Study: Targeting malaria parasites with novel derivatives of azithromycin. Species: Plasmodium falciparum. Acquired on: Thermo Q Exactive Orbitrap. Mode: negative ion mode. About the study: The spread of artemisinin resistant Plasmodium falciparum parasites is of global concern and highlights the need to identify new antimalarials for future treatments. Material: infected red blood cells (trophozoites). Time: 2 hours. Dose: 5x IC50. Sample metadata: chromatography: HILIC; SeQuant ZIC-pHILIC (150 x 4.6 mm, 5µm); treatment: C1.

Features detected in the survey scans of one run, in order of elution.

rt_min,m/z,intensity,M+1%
13.90,482.811,4.0e4,-
13.90,274.793,3.7e4,-
13.90,417.901,3.2e4,-
13.90,530.860,3.1e4,-
13.90,344.139,3.0e4,-
13.92,507.082,1.9e5,22
13.92,169.098,9.7e4,-
13.92,479.889,6.9e4,-
13.92,529.064,5.1e4,-
13.92,479.855,4.3e4,-
13.92,440.681,4.1e4,-
13.92,477.857,4.1e4,-
13.92,419.898,3.9e4,-
13.92,98.960,3.9e4,-
13.92,448.669,3.9e4,-
13.92,424.853,3.7e4,-
13.92,475.860,3.2e4,-
13.93,488.238,1.2e5,36
13.93,292.073,3.9e4,-
13.93,207.884,3.8e4,-
13.93,644.982,3.1e4,-
13.95,202.929,5.7e4,-
13.95,474.898,3.7e4,-
13.96,96.961,1.2e5,-
13.96,134.944,9.5e4,-
13.96,423.928,5.3e4,-
13.96,472.901,4.1e4,-
13.96,98.979,3.2e4,-
13.98,205.887,8.0e4,-
13.98,539.846,3.7e4,-
13.98,465.948,3.5e4,-
14.00,140.976,1.7e5,-
14.00,193.979,1.0e5,-
14.00,200.932,1.0e5,-
14.00,395.192,3.9e4,-
14.00,301.983,3.8e4,-
14.00,154.919,3.6e4,-
14.00,98.960,3.5e4,-
14.00,361.939,3.5e4,-
14.00,132.900,3.1e4,-
14.01,128.892,1.6e5,-
14.01,309.110,1.1e5,25
14.01,148.864,1.1e5,-
14.01,206.823,8.8e4,-
14.01,96.976,8.8e4,-
14.01,99.970,7.1e4,-
14.01,308.936,5.1e4,-
14.01,130.902,4.4e4,-
14.01,87.973,4.2e4,-
14.01,89.970,4.1e4,-
14.01,359.941,3.1e4,-
14.01,146.025,3.0e4,-
14.03,96.980,1.3e5,-
14.03,96.958,1.1e5,-
14.03,196.065,9.9e4,-
14.03,320.743,7.0e4,-
14.03,98.955,5.1e4,-
14.03,525.903,3.5e4,-
14.03,263.846,3.2e4,-
14.05,96.963,8.1e4,-
14.05,266.779,4.6e4,-
14.05,311.894,3.9e4,-
14.05,248.980,3.6e4,-
14.05,128.905,3.3e4,-
14.06,142.973,1.7e5,-
14.06,304.016,1.4e5,-
14.06,195.976,1.4e5,-
14.06,202.829,1.1e5,-
14.06,260.787,9.8e4,-
14.06,198.935,7.3e4,-
14.06,197.973,7.3e4,-
14.06,144.970,6.2e4,-
14.06,306.939,6.2e4,-
14.06,125.946,3.7e4,-
14.06,253.935,3.4e4,-
14.06,324.738,3.4e4,-
14.06,318.746,3.2e4,-
14.06,114.902,3.2e4,-
14.06,116.900,3.1e4,-
14.08,132.947,2.1e5,-
14.08,130.889,2.0e5,-
14.08,262.784,1.7e5,-
14.08,204.826,1.4e5,-
14.08,264.781,1.2e5,-
14.08,168.025,1.1e5,-
14.08,421.931,1.1e5,-
14.08,132.887,8.7e4,-
14.08,166.836,5.9e4,-
14.08,205.073,5.7e4,-
14.08,203.890,5.0e4,-
14.08,282.778,5.0e4,-
14.08,313.891,4.1e4,-
14.08,470.904,4.1e4,-
14.08,467.945,4.0e4,-
14.08,156.878,3.5e4,-
14.08,303.980,3.2e4,-
14.09,277.051,8.9e4,-
14.09,418.113,7.6e4,-
14.09,322.740,5.4e4,-
14.09,108.902,3.7e4,-
14.09,344.731,3.6e4,-
14.09,174.947,3.1e4,-
14.11,130.051,1.9e5,-
14.11,131.046,1.5e5,-
14.11,126.904,1.1e5,-
14.11,96.976,9.5e4,-
14.11,284.775,7.9e4,-
14.11,186.859,6.7e4,-
14.11,244.818,5.9e4,-
14.11,286.772,5.7e4,-
14.11,162.843,5.3e4,-
14.11,202.083,5.2e4,-
14.11,100.971,5.0e4,-
14.11,555.874,4.5e4,-
14.11,132.030,3.3e4,-
14.11,142.910,3.3e4,-
14.11,410.125,3.2e4,-
14.11,380.699,3.1e4,-
14.13,275.055,2.0e5,-
14.13,164.839,9.4e4,-
14.13,677.808,5.9e4,-
14.13,257.078,5.4e4,-
14.13,267.073,4.4e4,-
14.13,305.046,3.9e4,-
14.14,130.958,1.4e5,-
14.14,112.986,1.3e5,-
14.14,377.086,1.0e5,-
14.14,166.039,5.7e4,-
14.14,88.040,3.4e4,-
14.14,188.856,3.2e4,-
14.14,939.642,3.2e4,-
14.16,208.935,2.2e5,-
14.16,132.868,2.1e5,-
14.16,218.067,2.0e5,-
14.16,128.901,1.0e5,-
14.16,342.054,1.0e5,-
14.16,170.997,8.8e4,-
14.16,619.850,8.7e4,-
14.16,184.862,7.2e4,-
14.16,136.863,7.0e4,-
14.16,138.875,6.8e4,-
14.16,130.062,6.2e4,-
14.16,108.938,6.0e4,-
14.16,497.916,5.4e4,-
14.16,140.913,5.4e4,-
14.16,679.806,5.4e4,-
14.16,191.056,5.0e4,-
14.16,136.878,4.7e4,-
14.16,617.851,4.6e4,-
14.16,167.023,4.3e4,-
14.16,220.147,4.2e4,-
14.16,439.957,4.1e4,-
14.17,561.890,1.4e5,-
14.17,288.067,7.1e4,-
14.17,417.180,6.5e4,-
14.17,189.077,5.8e4,-
14.17,437.960,5.7e4,-
14.17,187.098,5.2e4,-
14.17,132.954,4.8e4,-
14.17,179.056,4.5e4,-
14.17,229.049,4.4e4,-
14.17,381.998,4.3e4,-
14.17,98.956,3.9e4,-
14.17,737.764,3.4e4,-
14.19,503.932,2.1e5,-
14.19,134.866,1.8e5,-
14.19,559.894,1.0e5,-
14.19,621.847,7.5e4,-
14.19,149.009,6.8e4,-
14.19,210.932,6.6e4,-
14.19,236.105,6.5e4,-
14.19,96.977,6.2e4,-
14.19,254.079,4.9e4,-
14.19,795.024,4.8e4,-
14.19,797.023,4.8e4,-
14.19,597.106,4.7e4,-
14.19,310.791,4.0e4,-
14.21,501.935,1.8e5,11
14.21,171.832,1.6e5,-
14.21,160.842,1.5e5,-
14.21,245.044,7.8e4,-
14.21,294.180,7.6e4,-
14.21,96.981,6.7e4,-
14.21,309.076,6.4e4,-
14.21,201.802,5.7e4,-
14.21,854.981,4.1e4,-
14.21,597.388,4.1e4,-
14.22,175.061,1.2e5,-
14.22,505.929,9.9e4,-
14.22,563.888,8.8e4,-
14.22,447.971,6.8e4,-
14.22,258.983,6.0e4,-
14.22,539.147,5.7e4,-
14.22,159.066,5.3e4,-
14.22,189.052,4.9e4,-
14.22,519.902,4.9e4,-
14.22,739.063,4.6e4,-
14.22,242.821,4.2e4,-
14.22,170.834,4.0e4,-
14.24,613.161,1.1e5,16
14.24,663.087,1.0e5,34
14.24,737.066,1.0e5,-
14.24,679.107,9.2e4,-
14.24,380.001,8.8e4,-
14.24,306.048,8.5e4,-
14.24,190.879,8.2e4,-
14.24,135.895,7.6e4,-
14.24,260.980,7.4e4,-
14.24,216.881,6.1e4,-
14.24,421.994,5.0e4,-
14.24,173.829,4.5e4,-
14.24,673.091,4.5e4,-
14.24,334.844,4.1e4,-
14.24,202.073,3.9e4,-
14.25,635.143,2.2e5,26
14.25,152.535,2.2e5,-
14.25,657.124,1.4e5,29
14.25,250.835,1.4e5,-
14.25,371.219,7.8e4,-
14.25,252.832,7.8e4,-
14.25,134.918,7.4e4,-
14.25,231.062,7.2e4,-
14.25,154.037,5.8e4,-
14.25,715.083,5.2e4,-
14.25,194.873,5.2e4,-
14.25,401.988,5.0e4,-
14.25,308.794,4.4e4,-
14.25,426.034,4.0e4,-
14.25,517.165,3.7e4,-
14.27,188.057,1.4e5,-
14.27,192.876,1.2e5,-
14.27,162.839,1.1e5,-
14.27,132.921,9.8e4,-
14.27,248.838,8.0e4,-
14.27,459.947,6.0e4,-
14.27,306.017,5.9e4,-
14.27,177.845,5.0e4,-
14.27,461.944,4.6e4,-
14.27,232.868,4.3e4,-
14.27,446.977,3.9e4,-
14.27,129.056,3.6e4,-
14.27,179.842,3.3e4,-
14.27,423.992,3.2e4,-
14.27,274.105,3.0e4,-
14.29,204.005,8.8e4,-
14.29,256.851,7.4e4,-
14.29,258.848,7.3e4,-
14.29,234.866,3.5e4,-
14.29,292.824,3.2e4,-
14.30,298.840,4.9e4,-
14.32,198.892,1.8e5,-
14.32,200.890,1.3e5,-
14.32,174.909,7.6e4,-
14.32,465.958,3.9e4,-
14.32,467.955,3.3e4,-
14.32,178.007,3.0e4,-
14.33,158.944,1.2e5,-
14.33,240.882,1.2e5,-
14.33,238.885,1.0e5,-
14.33,408.000,8.4e4,-
14.33,224.013,6.1e4,-
14.33,168.043,5.6e4,-
14.33,346.846,4.3e4,-
14.33,160.942,4.1e4,-
14.33,409.998,3.8e4,-
14.33,304.857,3.7e4,-
14.33,344.025,3.5e4,-
14.33,114.902,3.4e4,-
14.33,226.010,3.4e4,-
14.33,429.982,3.0e4,-
14.35,182.923,9.6e4,-
14.35,176.010,9.4e4,-
14.35,248.895,7.0e4,-
14.35,140.934,6.9e4,-
14.35,225.987,6.3e4,-
14.35,280.874,6.2e4,-
14.35,352.863,4.2e4,-
14.35,366.007,3.2e4,-
14.37,246.898,1.6e5,-
14.37,286.891,7.7e4,-
14.38,350.041,2.0e5,13
14.38,372.024,9.3e4,-
14.38,456.005,3.6e4,-
14.38,402.200,3.1e4,-
14.40,182.059,1.8e5,-
14.40,180.952,5.1e4,-
14.40,158.044,4.3e4,-
14.42,140.978,2.2e5,-
14.42,294.904,1.3e5,-
14.42,140.919,1.0e5,-
14.42,328.879,1.0e5,-
14.42,142.917,9.9e4,-
14.42,312.915,8.7e4,-
14.42,400.868,6.8e4,-
14.42,298.115,5.9e4,-
14.42,394.851,5.9e4,-
14.42,266.041,5.6e4,-
14.42,288.887,5.4e4,-
14.42,306.898,5.1e4,-
14.42,312.011,5.1e4,-
14.42,496.242,5.0e4,18
14.42,350.023,5.0e4,-
14.42,272.922,5.0e4,-
14.42,202.034,4.1e4,-
14.43,334.897,1.2e5,-
14.43,166.958,1.0e5,-
14.43,250.037,6.1e4,-
14.43,310.878,5.7e4,-
14.43,138.942,4.3e4,-
14.43,224.916,3.8e4,-
14.43,535.313,3.3e4,-
14.45,162.960,1.2e5,-
14.45,262.908,9.0e4,-
14.45,176.044,7.8e4,-
14.45,167.058,5.3e4,-
14.46,206.047,8.0e4,-
14.46,305.088,6.6e4,-
14.46,373.076,4.3e4,-
14.46,172.958,3.4e4,-
14.48,419.949,6.4e4,-
14.48,290.030,4.7e4,-
14.48,485.921,4.5e4,-
14.50,759.422,1.1e5,40
14.50,757.424,9.2e4,46
14.50,351.094,6.2e4,-
14.50,423.153,6.0e4,-
14.50,244.906,5.7e4,-
14.50,110.985,4.9e4,-
14.50,479.905,4.0e4,-
14.50,474.314,3.1e4,-
14.51,313.985,2.0e5,6
14.51,379.957,1.3e5,9
14.51,125.900,7.7e4,-
14.51,357.975,4.9e4,-
14.51,395.931,3.6e4,-
14.51,699.479,3.1e4,-
14.53,261.073,2.0e5,15
14.53,304.115,1.8e5,13
14.53,307.968,1.3e5,-
14.53,116.929,1.1e5,-
14.53,505.002,5.1e4,-
14.53,329.112,3.3e4,-
14.53,570.973,3.1e4,-
14.55,465.010,9.9e4,-
14.55,413.933,6.0e4,-
14.55,191.056,4.2e4,-
14.55,287.988,4.0e4,-
14.55,423.030,3.6e4,-
14.56,373.940,7.5e4,-
14.56,145.051,6.9e4,-
14.56,291.058,6.4e4,-
14.56,498.985,4.7e4,-
14.56,329.959,4.3e4,-
14.56,443.027,4.0e4,-
14.56,564.958,3.7e4,-
14.56,584.038,3.5e4,-
14.56,666.130,3.3e4,-
14.56,590.055,3.2e4,-
14.56,167.024,3.1e4,-
14.56,280.021,3.1e4,-
14.58,269.076,1.8e5,-
14.58,550.062,1.2e5,20
14.58,252.010,9.3e4,-
14.58,460.093,8.8e4,-
14.58,497.094,8.7e4,-
14.58,458.993,7.7e4,-
14.58,289.966,7.7e4,-
14.58,519.076,5.8e4,-
14.58,274.996,4.2e4,-
14.58,122.907,3.7e4,-
14.58,741.080,3.7e4,-
14.59,161.046,1.6e5,-
14.59,146.030,9.7e4,-
14.59,379.116,8.9e4,12
14.59,629.128,5.4e4,-
14.59,103.999,4.3e4,-
14.59,739.168,3.6e4,-
14.59,226.019,3.3e4,-
14.61,438.111,1.8e5,19
14.61,331.046,1.7e5,-
14.61,399.038,1.5e5,-
14.61,416.129,1.3e5,10
14.61,123.902,1.1e5,-
14.61,393.021,1.0e5,-
14.61,146.062,8.9e4,-
14.61,526.169,8.3e4,35
14.61,360.048,7.8e4,-
14.61,231.024,6.8e4,-
14.61,475.112,6.8e4,-
14.61,485.120,5.1e4,-
14.61,122.033,4.6e4,-
14.61,239.140,3.9e4,-
14.61,653.151,3.8e4,-
14.61,623.114,3.6e4,-
14.61,523.068,3.2e4,-
14.61,597.250,3.2e4,-
14.63,428.215,2.3e5,23
14.63,825.555,1.6e5,39
14.63,146.037,1.6e5,-
14.63,500.083,1.2e5,-
